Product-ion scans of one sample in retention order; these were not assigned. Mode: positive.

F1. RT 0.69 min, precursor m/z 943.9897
943.9938: 100 | 455.9503: 8 | 334.9055: 7 | 921.9849: 6 | 312.8297: 6 | 359.9193: 6 | 491.8878: 6 | 576.8309: 6 | 699.8355: 6 | 341.9154: 5 | 366.3912: 5 | 204.9371: 5 | 638.9512: 5 | 395.3342: 5 | 496.9545: 5 | 514.7786: 5 | 259.9235: 4 | 298.8085: 4 | 339.2575: 4 | 850.0781: 4 | 332.7697: 4 | 394.9220: 4 | 488.8548: 4 | 582.6761: 4 | 704.9398: 4 | 320.9711: 4 | 412.8898: 4 | 478.7436: 3 | 568.8063: 3 | 701.0349: 3 | 617.6490: 3 | 184.0058: 2

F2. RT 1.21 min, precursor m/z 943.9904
943.9869: 100 | 233.1265: 15 | 448.4131: 11 | 481.6687: 10 | 617.4260: 10 | 526.4140: 9 | 902.0344: 9 | 266.9276: 8 | 718.6825: 8 | 322.8801: 8 | 558.8992: 8 | 302.3513: 7 | 755.9448: 7 | 387.7582: 7 | 550.6864: 6 | 940.9957: 6 | 336.9010: 6 | 365.3292: 6 | 477.7940: 6 | 544.8077: 6 | 718.5972: 6 | 464.7513: 6 | 562.9619: 6 | 578.7737: 5 | 789.9716: 5 | 195.0973: 5 | 370.3635: 5 | 690.3412: 5 | 731.7612: 5 | 200.0726: 5 | 656.7847: 5 | 712.7872: 5 | 532.7509: 4 | 645.9756: 4 | 677.9896: 4 | 923.8304: 4

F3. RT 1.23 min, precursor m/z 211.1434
211.1458: 100 | 86.0964: 29 | 84.9591: 15 | 98.0578: 11 | 182.1360: 9 | 179.9195: 9 | 206.0313: 8 | 203.0929: 7 | 154.0730: 7 | 170.0116: 5

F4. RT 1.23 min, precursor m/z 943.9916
943.9941: 100 | 164.9821: 8 | 518.5423: 8 | 717.4971: 8 | 532.1822: 7 | 555.7125: 7 | 802.4041: 7 | 841.0790: 6 | 222.0451: 6 | 653.8062: 6 | 380.8956: 6 | 402.8600: 6 | 474.8676: 6 | 90.9736: 5 | 387.7743: 5 | 559.7842: 5 | 780.6294: 5 | 508.0038: 5 | 608.8273: 5 | 779.0288: 5 | 892.5618: 5 | 492.7366: 4 | 504.7968: 4 | 566.9255: 4 | 922.0128: 4 | 531.6706: 4 | 847.1118: 4 | 352.7934: 4 | 783.9832: 4 | 931.9542: 4 | 537.6904: 4 | 554.5629: 3 | 761.8673: 3 | 925.2832: 3 | 934.5001: 3 | 530.8289: 3

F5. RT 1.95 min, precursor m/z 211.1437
211.1459: 100 | 84.9571: 18 | 86.0950: 15 | 169.0745: 12 | 183.1447: 11 | 98.0636: 11 | 188.0082: 11 | 143.9981: 10 | 164.0305: 10 | 114.0934: 10 | 185.0189: 9 | 138.1147: 8 | 131.9287: 7 | 177.9881: 7 | 154.0663: 7 | 120.9600: 5 | 155.1571: 5

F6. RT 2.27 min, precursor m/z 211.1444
161.9084: 100 | 114.0875: 91 | 155.1568: 91 | 117.0152: 84 | 154.1243: 84 | 164.0811: 84 | 100.0735: 75 | 191.9554: 72 | 138.1247: 66 | 140.1451: 66 | 154.0715: 56 | 84.9610: 53 | 90.9007: 53 | 167.0639: 53 | 197.1199: 50

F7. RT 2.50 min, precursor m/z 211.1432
211.1460: 100 | 86.0965: 34 | 114.0927: 27 | 184.1519: 18 | 183.1491: 13 | 98.0564: 12 | 185.1636: 12 | 186.9701: 11 | 116.0070: 10 | 174.0464: 9 | 138.0890: 9 | 155.9844: 9 | 154.0728: 9

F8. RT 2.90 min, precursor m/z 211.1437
211.1459: 100 | 149.9369: 11 | 131.9286: 9 | 98.0615: 8 | 152.0603: 7 | 87.1003: 6 | 86.0963: 6 | 161.0531: 6 | 85.0393: 5 | 114.0303: 5 | 84.9613: 5 | 170.0133: 4 | 183.1463: 3

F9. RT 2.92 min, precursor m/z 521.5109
498.4918: 100 | 507.5022: 33 | 442.9929: 19 | 395.4841: 16 | 166.0887: 14 | 442.4844: 14 | 225.8810: 14 | 508.0038: 14 | 187.9889: 13 | 501.2317: 13 | 397.9886: 13 | 411.9408: 13 | 440.4596: 13 | 183.0391: 12 | 142.8888: 11 | 352.9727: 11 | 260.9553: 11 | 426.9300: 11 | 204.0679: 11 | 309.9336: 11 | 348.0613: 11 | 124.9911: 10 | 299.0631: 10 | 93.0100: 10 | 259.1042: 10 | 315.9544: 10 | 405.4947: 10 | 451.4929: 10 | 130.8864: 9 | 235.0751: 9 | 385.0948: 9 | 415.0322: 9 | 441.1024: 9 | 459.0016: 9 | 156.1262: 9 | 204.8907: 9

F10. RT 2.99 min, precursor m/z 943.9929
943.9978: 100 | 516.7250: 14 | 284.1178: 13 | 101.0691: 12 | 749.5638: 12 | 721.6005: 12 | 169.0964: 11 | 155.0830: 11 | 171.1226: 11 | 468.4888: 11 | 370.8680: 10 | 853.0577: 10 | 229.9199: 10 | 269.9347: 10 | 350.8287: 9 | 143.0841: 9 | 189.0181: 9 | 385.6979: 9 | 471.1730: 9 | 171.0809: 8 | 271.1495: 8 | 280.9989: 8 | 845.4391: 8 | 379.9496: 8 | 442.7159: 8 | 704.7027: 8 | 771.0593: 8 | 917.4354: 8 | 84.0423: 8 | 452.2467: 8 | 576.7622: 8 | 297.1585: 8 | 562.5798: 8 | 610.9599: 8 | 618.0552: 8 | 643.6796: 8

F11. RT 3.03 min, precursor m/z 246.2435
246.2444: 100 | 98.0583: 30 | 120.0818: 28 | 149.0503: 14 | 126.0998: 14 | 88.0741: 12 | 209.9916: 12 | 151.0462: 11 | 155.0015: 11 | 176.0248: 10 | 178.9419: 10 | 121.0831: 9 | 243.0119: 9 | 152.0711: 8 | 200.9975: 8

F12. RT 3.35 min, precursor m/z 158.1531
158.1553: 100 | 74.9319: 20 | 102.0849: 12 | 115.9639: 11 | 116.0239: 10 | 130.0638: 10 | 116.9711: 7 | 106.9890: 7 | 76.9271: 6 | 139.9768: 4

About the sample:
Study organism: Homo sapiens
Mass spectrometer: maXis
Study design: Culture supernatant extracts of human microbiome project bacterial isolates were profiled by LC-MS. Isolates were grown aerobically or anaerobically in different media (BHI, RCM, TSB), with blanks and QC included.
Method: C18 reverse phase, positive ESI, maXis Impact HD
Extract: SPE, 100% methanol elution
Medium: reinforced clostridial medium
Setting: aerobic
Strain: Klebsiella pneumoniae subsp. pneumoniae WGLW2
Material: culture supernatant
Project: HMP cultures full set
Keywords: bacteria, cultures, gut
MassIVE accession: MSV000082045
